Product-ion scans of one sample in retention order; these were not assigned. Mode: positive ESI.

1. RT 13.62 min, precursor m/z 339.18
(257.137 4) / (277.054 4) / (293.078 21) / (294.165 10) / (295.155 7) / (303.181 18) / (311.133 6) / (321.020 100) / (322.084 12)

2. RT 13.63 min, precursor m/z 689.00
(608.312 11) / (609.336 14) / (626.362 11) / (627.084 12) / (644.314 27) / (645.041 24) / (652.222 23) / (653.030 42) / (670.178 99) / (671.176 100)

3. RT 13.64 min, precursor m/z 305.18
(217.043 5) / (241.096 6) / (245.132 11) / (259.124 17) / (261.064 11) / (269.078 12) / (277.071 10) / (286.072 5) / (287.050 100) / (288.179 10)

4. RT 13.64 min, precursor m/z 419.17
(355.036 6) / (357.216 6) / (359.199 5) / (373.090 15) / (374.244 6) / (375.223 10) / (383.095 18) / (400.259 11) / (401.129 100) / (402.087 11)

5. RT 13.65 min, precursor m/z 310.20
(250.138 78) / (264.032 13) / (265.143 19) / (266.077 8) / (267.007 5) / (267.984 7) / (282.249 5) / (291.276 6) / (292.039 100) / (293.177 30)

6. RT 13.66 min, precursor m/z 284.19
(237.986 8) / (239.135 100) / (240.968 7) / (248.165 5) / (256.153 5) / (266.147 42) / (267.073 17)

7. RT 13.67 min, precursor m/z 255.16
(167.139 6) / (181.085 5) / (195.072 5) / (195.986 6) / (211.056 6) / (213.165 6) / (219.052 14) / (227.227 10) / (237.097 100) / (238.080 6)

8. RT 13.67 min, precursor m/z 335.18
(271.193 7) / (275.019 8) / (277.026 4) / (289.072 26) / (291.120 5) / (299.013 15) / (303.086 5) / (317.103 100) / (318.052 6)

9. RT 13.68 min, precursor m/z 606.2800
(345.154 29) / (430.205 14) / (459.239 36) / (477.265 58) / (478.255 41) / (562.302 15) / (570.098 16) / (571.110 17) / (588.171 100) / (589.207 27)

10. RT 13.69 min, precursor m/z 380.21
(115.929 10) / (190.128 19) / (234.050 29) / (276.115 100) / (317.189 12) / (334.183 8) / (335.204 10) / (338.247 51) / (362.089 58) / (363.107 20)

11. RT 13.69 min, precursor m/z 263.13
(198.983 6) / (203.042 11) / (207.084 5) / (217.083 14) / (219.033 6) / (221.060 8) / (227.048 7) / (235.095 19) / (245.042 100) / (246.149 5)

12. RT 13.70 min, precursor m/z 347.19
(174.032 23) / (214.243 18) / (283.093 7) / (286.978 8) / (301.085 23) / (303.199 7) / (311.001 15) / (329.098 100) / (330.142 7)

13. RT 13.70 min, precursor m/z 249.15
(185.161 6) / (189.071 12) / (191.049 6) / (203.099 18) / (205.016 7) / (207.031 13) / (213.212 6) / (221.011 11) / (231.025 100) / (232.158 5)

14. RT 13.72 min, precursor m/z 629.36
(305.277 11) / (349.264 18) / (389.205 10) / (565.206 36) / (566.171 43) / (583.114 18) / (584.123 19) / (585.160 9) / (593.278 18) / (611.192 100)

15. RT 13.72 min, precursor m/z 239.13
(137.000 7) / (153.020 5) / (179.043 10) / (181.038 4) / (193.095 13) / (197.128 15) / (203.220 7) / (211.159 7) / (221.067 100)

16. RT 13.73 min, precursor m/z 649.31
(371.311 11) / (389.094 22) / (503.400 42) / (517.179 37) / (521.209 85) / (561.190 14) / (605.310 14) / (613.065 14) / (631.125 100) / (632.012 13)

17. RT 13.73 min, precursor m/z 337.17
(273.116 5) / (276.158 4) / (277.110 6) / (291.002 17) / (293.101 8) / (301.158 16) / (309.170 4) / (318.175 5) / (319.099 100) / (320.153 6)

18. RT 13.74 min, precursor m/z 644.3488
(305.081 11) / (349.240 11) / (367.145 15) / (499.080 20) / (582.154 6) / (583.410 6) / (608.242 17) / (609.200 100) / (626.171 68) / (627.207 91)

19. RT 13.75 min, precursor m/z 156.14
(73.930 100) / (109.936 6) / (113.898 19) / (137.885 15)

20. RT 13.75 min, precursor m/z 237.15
(149.030 7) / (159.185 26) / (177.061 31) / (179.064 7) / (181.140 17) / (191.082 25) / (195.131 9) / (201.026 15) / (208.986 21) / (219.071 100)

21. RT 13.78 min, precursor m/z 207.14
(82.883 5) / (123.010 27) / (146.987 6) / (149.052 7) / (150.915 11) / (161.043 14) / (164.931 15) / (171.072 11) / (178.957 12) / (189.022 100)

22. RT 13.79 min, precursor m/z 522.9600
(201.078 9) / (459.195 7) / (460.339 7) / (477.298 7) / (479.187 8) / (486.153 11) / (487.167 23) / (504.116 51) / (505.096 100) / (514.403 6)

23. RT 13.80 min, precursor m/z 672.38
(305.110 26) / (349.137 17) / (477.270 22) / (565.445 9) / (609.254 100) / (626.968 12) / (628.247 14) / (636.239 21) / (654.221 83) / (655.267 18)

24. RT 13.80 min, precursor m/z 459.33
(395.136 6) / (397.208 7) / (399.169 7) / (413.115 10) / (414.247 8) / (415.243 10) / (423.129 21) / (427.104 5) / (441.163 100) / (442.266 20)

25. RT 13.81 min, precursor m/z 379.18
(315.152 4) / (319.256 5) / (333.179 12) / (334.117 7) / (335.073 9) / (343.106 17) / (360.169 7) / (361.015 100) / (362.164 9)

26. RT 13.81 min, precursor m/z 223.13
(138.970 22) / (148.982 9) / (163.031 18) / (165.048 9) / (176.965 24) / (179.162 8) / (181.062 14) / (195.068 11) / (205.044 100) / (206.025 11)

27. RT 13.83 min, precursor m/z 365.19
(301.107 5) / (303.143 7) / (319.176 16) / (320.115 5) / (321.182 7) / (329.131 24) / (337.246 4) / (346.286 6) / (347.094 100) / (348.101 10)

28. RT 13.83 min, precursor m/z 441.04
(377.094 13) / (379.224 7) / (394.092 7) / (395.210 19) / (396.136 6) / (397.235 9) / (405.062 28) / (422.166 50) / (423.055 100) / (424.203 7)

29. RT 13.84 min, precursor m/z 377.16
(299.161 5) / (313.121 6) / (317.197 9) / (330.206 7) / (331.140 19) / (332.117 7) / (341.202 19) / (358.180 32) / (359.093 100) / (360.202 10)

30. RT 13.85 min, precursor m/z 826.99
(505.963 11) / (723.338 9) / (749.059 11) / (772.307 9) / (782.264 15) / (783.389 17) / (791.178 22) / (808.240 100) / (809.164 61) / (810.303 13)

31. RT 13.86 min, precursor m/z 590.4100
(323.128 11) / (527.237 8) / (528.250 8) / (546.373 11) / (554.191 28) / (555.252 10) / (571.305 7) / (572.182 79) / (573.157 100) / (580.777 15)

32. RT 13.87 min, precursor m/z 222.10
(115.990 11) / (129.968 11) / (147.952 52) / (176.076 14) / (178.109 14) / (180.021 24) / (194.157 14) / (203.147 17) / (204.038 100) / (205.052 18)

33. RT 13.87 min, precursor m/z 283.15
(211.180 8) / (223.016 13) / (237.044 38) / (238.105 5) / (238.977 12) / (247.175 13) / (250.894 5) / (255.063 8) / (265.033 100) / (265.974 10)

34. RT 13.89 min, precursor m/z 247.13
(177.073 12) / (187.104 12) / (189.097 100) / (190.983 18) / (200.961 21) / (202.986 8) / (205.135 11) / (211.079 6) / (219.053 12) / (228.996 99)

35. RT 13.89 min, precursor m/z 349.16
(285.107 10) / (289.052 7) / (303.152 21) / (313.218 13) / (321.278 5) / (331.116 100)

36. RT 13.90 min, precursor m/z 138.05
(95.913 100) / (96.892 21) / (110.071 29) / (120.025 23) / (121.033 11) / (122.963 5)

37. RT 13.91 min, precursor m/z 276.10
(215.208 8) / (217.184 9) / (230.102 26) / (232.149 9) / (234.083 12) / (248.117 23) / (257.083 15) / (258.106 100) / (259.158 16) / (276.104 20)

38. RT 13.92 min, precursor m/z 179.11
(119.044 19) / (123.041 6) / (136.994 100) / (151.077 13) / (161.047 83)

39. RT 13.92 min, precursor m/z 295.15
(149.061 7) / (231.045 5) / (235.042 11) / (249.001 14) / (259.037 17) / (267.145 6) / (276.157 6) / (277.025 100) / (278.022 6)

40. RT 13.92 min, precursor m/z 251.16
(177.116 8) / (187.164 5) / (191.142 7) / (205.092 18) / (209.172 5) / (215.156 10) / (223.054 8) / (232.207 6) / (233.030 100) / (234.117 5)

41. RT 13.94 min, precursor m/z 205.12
(94.970 36) / (109.051 9) / (134.988 9) / (145.046 39) / (159.132 29) / (161.117 12) / (163.033 94) / (177.037 34) / (187.030 100) / (205.121 33)

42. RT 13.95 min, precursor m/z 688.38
(349.217 14) / (367.146 13) / (521.198 13) / (543.168 13) / (642.096 11) / (652.245 10) / (653.216 100) / (669.836 52) / (670.396 53) / (671.143 89)

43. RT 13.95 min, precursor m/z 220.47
(174.078 14) / (175.011 15) / (176.039 11) / (177.048 18) / (177.955 15) / (179.067 13) / (192.003 20) / (192.928 13) / (201.982 100) / (202.962 86)

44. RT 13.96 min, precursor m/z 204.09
(125.949 59) / (138.046 9) / (144.139 7) / (162.059 8) / (167.954 45) / (176.133 9) / (185.950 100)

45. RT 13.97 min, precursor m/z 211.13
(151.001 8) / (151.986 6) / (165.041 11) / (167.105 6) / (169.086 20) / (183.115 7) / (193.037 100) / (193.970 7)

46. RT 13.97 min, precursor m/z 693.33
(389.197 18) / (517.262 37) / (538.325 15) / (547.315 28) / (565.401 58) / (649.204 24) / (657.187 14) / (658.127 18) / (675.190 100) / (675.948 17)

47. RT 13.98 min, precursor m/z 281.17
(203.146 5) / (217.017 6) / (220.987 5) / (235.075 25) / (237.110 9) / (239.172 6) / (245.054 15) / (253.093 14) / (263.101 100) / (264.070 9)

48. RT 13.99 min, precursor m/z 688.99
(305.333 6) / (349.232 16) / (477.116 12) / (521.342 9) / (543.273 6) / (652.421 11) / (653.217 62) / (670.226 41) / (671.057 100) / (671.992 13)

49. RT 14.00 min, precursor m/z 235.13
(137.129 7) / (175.000 15) / (177.039 23) / (179.085 33) / (189.051 100) / (191.066 9) / (193.080 14) / (207.245 14) / (217.107 100) / (218.055 7)

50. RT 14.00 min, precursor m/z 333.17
(269.149 7) / (271.110 6) / (273.191 7) / (287.107 19) / (288.078 5) / (289.096 5) / (297.214 15) / (305.243 6) / (315.111 100) / (315.974 10)

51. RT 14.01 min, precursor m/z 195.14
(121.007 8) / (133.131 8) / (134.970 14) / (137.058 8) / (148.965 23) / (151.006 8) / (153.014 15) / (158.998 17) / (166.997 9) / (176.989 100)

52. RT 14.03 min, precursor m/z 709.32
(563.408 5) / (647.235 9) / (655.163 5) / (659.038 5) / (665.325 6) / (673.158 20) / (676.979 4) / (690.595 6) / (691.238 100) / (692.242 9)

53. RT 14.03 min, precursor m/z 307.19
(243.181 4) / (245.093 5) / (247.050 10) / (261.073 16) / (262.077 6) / (271.114 22) / (279.147 9) / (288.137 5) / (289.053 100) / (290.075 7)

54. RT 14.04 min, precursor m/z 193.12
(132.993 20) / (137.120 8) / (147.063 7) / (151.007 15) / (151.991 4) / (156.998 11) / (165.020 17) / (175.063 100)

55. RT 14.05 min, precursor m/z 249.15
(187.151 6) / (189.100 12) / (191.086 7) / (203.017 13) / (205.077 6) / (207.039 18) / (213.075 7) / (221.075 6) / (231.053 100) / (232.063 6)

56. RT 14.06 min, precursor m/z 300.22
(174.103 9) / (226.147 40) / (240.170 100) / (254.078 7) / (255.100 15) / (257.059 8) / (258.093 7) / (272.121 10) / (282.083 64) / (283.004 27)

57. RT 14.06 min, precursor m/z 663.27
(373.044 8) / (510.315 8) / (613.294 14) / (617.031 7) / (619.063 9) / (626.655 7) / (627.260 16) / (631.156 73) / (645.121 100) / (646.126 7)

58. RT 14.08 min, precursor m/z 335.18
(271.103 7) / (273.076 5) / (275.113 5) / (289.163 17) / (291.248 5) / (299.090 11) / (307.032 4) / (316.107 4) / (317.041 100) / (318.190 5)

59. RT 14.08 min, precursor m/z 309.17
(249.095 8) / (263.081 11) / (264.207 7) / (265.157 7) / (273.087 11) / (276.962 4) / (281.098 6) / (290.150 6) / (291.086 100) / (291.966 5)

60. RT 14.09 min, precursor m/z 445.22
(381.103 6) / (385.273 6) / (386.261 6) / (399.217 13) / (400.114 7) / (401.311 12) / (409.116 15) / (426.253 11) / (427.103 100) / (428.121 14)

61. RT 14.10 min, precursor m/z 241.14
(110.968 17) / (195.017 6) / (199.036 8) / (205.078 4) / (213.059 11) / (222.987 100) / (224.015 9)

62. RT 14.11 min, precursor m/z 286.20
(226.213 36) / (227.130 8) / (240.087 17) / (241.026 14) / (243.089 10) / (244.182 13) / (258.131 23) / (268.069 100) / (268.773 16) / (269.297 22)

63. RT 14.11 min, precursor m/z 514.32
(215.065 10) / (452.016 6) / (469.247 11) / (470.230 10) / (471.241 6) / (478.195 14) / (479.243 77) / (482.213 10) / (496.077 69) / (497.150 100)

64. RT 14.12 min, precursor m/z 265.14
(138.141 6) / (203.131 5) / (205.001 5) / (207.220 5) / (219.098 17) / (221.124 6) / (223.114 8) / (229.038 9) / (237.185 9) / (247.095 100)

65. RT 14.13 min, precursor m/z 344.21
(147.935 7) / (218.103 5) / (284.192 100) / (298.154 21) / (299.043 5) / (326.103 25) / (327.160 7)

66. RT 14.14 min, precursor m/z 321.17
(243.072 4) / (257.003 9) / (259.175 4) / (261.007 8) / (275.103 21) / (276.965 5) / (285.129 17) / (289.077 4) / (293.219 6) / (303.053 100)

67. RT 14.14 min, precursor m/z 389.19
(311.194 5) / (325.076 5) / (326.833 5) / (329.060 7) / (343.086 16) / (345.035 8) / (353.062 19) / (360.940 6) / (371.149 100) / (372.011 8)

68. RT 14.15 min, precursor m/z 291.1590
(227.150 6) / (230.985 11) / (233.159 7) / (245.104 20) / (247.162 6) / (249.172 6) / (255.215 9) / (263.189 8) / (272.140 5) / (273.086 100)

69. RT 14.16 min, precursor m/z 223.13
(136.981 9) / (148.912 5) / (163.000 15) / (165.210 6) / (177.050 19) / (179.109 5) / (181.060 8) / (195.111 10) / (205.059 100) / (206.168 5)

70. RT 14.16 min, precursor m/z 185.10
(106.993 5) / (108.984 60) / (123.123 12) / (124.948 6) / (135.078 100) / (140.927 5) / (148.992 6) / (157.127 12) / (167.042 41) / (170.128 5)

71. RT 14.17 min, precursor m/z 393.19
(319.209 4) / (329.256 7) / (347.134 16) / (348.174 7) / (349.193 10) / (356.979 17) / (375.105 100)

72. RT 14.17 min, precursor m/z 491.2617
(413.072 4) / (431.116 5) / (445.151 15) / (447.153 9) / (455.189 18) / (473.093 100) / (474.078 21)

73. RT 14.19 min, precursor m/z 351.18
(287.109 5) / (291.114 10) / (305.269 16) / (306.202 7) / (307.137 5) / (315.113 21) / (318.999 5) / (323.215 5) / (333.052 100) / (334.042 7)

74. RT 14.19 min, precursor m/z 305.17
(230.239 7) / (241.196 6) / (245.125 8) / (247.108 10) / (259.123 18) / (262.951 5) / (269.079 15) / (277.079 8) / (287.043 100) / (287.997 7)

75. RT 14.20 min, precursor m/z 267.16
(176.987 10) / (207.219 8) / (209.131 17) / (219.171 13) / (221.053 20) / (223.125 7) / (231.163 14) / (239.170 21) / (249.084 100) / (250.042 7)

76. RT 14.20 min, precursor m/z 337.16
(273.138 6) / (277.099 7) / (291.131 11) / (293.068 6) / (301.181 15) / (319.086 100) / (320.126 10)

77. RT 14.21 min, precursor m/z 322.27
(130.124 95) / (137.063 26) / (175.135 14) / (193.110 49) / (266.149 100) / (276.162 14) / (277.223 16) / (304.126 100) / (305.114 26) / (307.258 41)

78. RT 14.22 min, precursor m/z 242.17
(224.149 25) / (225.066 100)

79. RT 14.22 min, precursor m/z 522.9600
(201.159 9) / (376.970 13) / (395.123 32) / (469.005 11) / (477.263 15) / (479.336 13) / (486.250 12) / (487.119 25) / (504.177 62) / (505.091 100)

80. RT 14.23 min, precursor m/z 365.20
(300.991 6) / (305.050 4) / (319.028 18) / (320.120 7) / (329.127 20) / (337.021 7) / (346.049 11) / (346.999 100) / (348.156 7)

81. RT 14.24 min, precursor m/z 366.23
(302.991 16) / (320.110 20) / (321.130 31) / (322.179 8) / (330.139 19) / (331.242 14) / (334.270 8) / (347.178 17) / (348.193 100) / (349.089 84)

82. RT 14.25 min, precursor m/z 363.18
(230.172 27) / (299.065 5) / (301.050 47) / (302.012 4) / (303.066 4) / (317.042 11) / (327.143 13) / (344.036 6) / (345.103 100) / (346.039 13)

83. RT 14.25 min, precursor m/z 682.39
(277.211 6) / (619.443 6) / (620.273 11) / (628.184 9) / (632.597 8) / (638.247 12) / (646.246 22) / (659.326 7) / (664.163 100) / (665.112 51)

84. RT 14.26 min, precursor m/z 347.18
(174.144 7) / (214.181 12) / (283.147 8) / (287.159 5) / (301.068 22) / (303.235 7) / (311.055 21) / (319.048 7) / (329.092 100) / (330.092 9)

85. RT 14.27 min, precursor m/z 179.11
(118.926 56) / (120.952 5) / (132.987 8) / (136.987 100) / (161.006 78)

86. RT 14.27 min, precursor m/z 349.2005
(285.285 5) / (287.101 5) / (289.170 6) / (303.040 15) / (305.148 5) / (313.061 17) / (321.146 4) / (331.139 100) / (332.019 8)

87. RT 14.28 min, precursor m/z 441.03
(377.172 16) / (377.977 8) / (394.305 9) / (395.129 25) / (397.256 11) / (405.060 30) / (409.105 6) / (422.135 39) / (423.186 100) / (424.121 8)

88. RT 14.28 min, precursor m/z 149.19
(68.974 8) / (93.029 37) / (104.988 11) / (106.935 54) / (107.897 26) / (120.906 95) / (122.159 4) / (130.994 100) / (131.879 4) / (133.092 14)

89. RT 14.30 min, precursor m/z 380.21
(190.067 29) / (234.126 31) / (276.092 100) / (294.157 9) / (317.051 13) / (335.098 14) / (338.112 66) / (344.063 10) / (362.185 54) / (362.998 33)

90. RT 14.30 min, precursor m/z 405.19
(341.234 4) / (342.950 5) / (359.042 16) / (360.185 6) / (361.125 9) / (369.050 15) / (386.320 5) / (387.133 100) / (388.018 8)

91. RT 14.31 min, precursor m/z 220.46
(161.052 9) / (174.000 10) / (175.105 9) / (177.129 11) / (178.022 11) / (179.024 11) / (192.059 17) / (193.098 13) / (202.068 100) / (203.087 51)

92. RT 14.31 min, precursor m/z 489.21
(397.153 6) / (425.314 7) / (429.143 8) / (435.212 6) / (443.184 14) / (445.095 7) / (453.156 20) / (470.302 26) / (471.155 100) / (472.060 8)

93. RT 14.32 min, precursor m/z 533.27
(473.197 5) / (479.232 6) / (487.370 6) / (489.114 6) / (497.069 21) / (514.341 13) / (515.147 100) / (516.123 20)

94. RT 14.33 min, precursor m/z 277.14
(203.161 6) / (217.070 10) / (231.045 17) / (232.100 5) / (233.138 7) / (235.148 15) / (241.017 11) / (249.131 9) / (259.082 100) / (260.029 5)

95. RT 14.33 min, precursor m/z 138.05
(94.953 15) / (95.937 100) / (96.962 28) / (109.071 11) / (109.978 25) / (111.002 4) / (119.947 48) / (121.015 10)

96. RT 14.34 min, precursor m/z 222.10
(88.091 7) / (129.977 12) / (148.069 46) / (176.169 10) / (178.020 15) / (180.003 12) / (194.038 10) / (203.112 19) / (204.035 100) / (205.186 10)

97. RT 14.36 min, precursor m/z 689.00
(642.306 8) / (645.202 24) / (645.732 8) / (652.178 13) / (653.107 23) / (660.471 13) / (670.074 94) / (671.051 100) / (672.247 12) / (679.589 10)

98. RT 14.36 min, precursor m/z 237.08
(149.022 24) / (163.111 7) / (177.033 15) / (179.067 7) / (191.016 16) / (195.023 15) / (201.034 11) / (209.150 19) / (219.074 100) / (220.162 6)

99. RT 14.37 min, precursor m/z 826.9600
(497.322 15) / (746.172 19) / (750.757 16) / (766.959 16) / (783.715 16) / (790.355 34) / (791.154 30) / (808.263 54) / (809.222 100) / (817.846 16)

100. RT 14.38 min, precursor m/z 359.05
(313.092 13) / (314.075 4) / (323.088 8) / (340.208 18) / (341.033 100)

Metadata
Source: Ircinia campana
Acquired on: 7T LTQ FT Ultra, Thermo Fisher Scientific
Treatment: exhalent seawater
Method: reverse phase LC, positive ESI, FT-ICR
Setting: near-shore hard bottom reef
Material: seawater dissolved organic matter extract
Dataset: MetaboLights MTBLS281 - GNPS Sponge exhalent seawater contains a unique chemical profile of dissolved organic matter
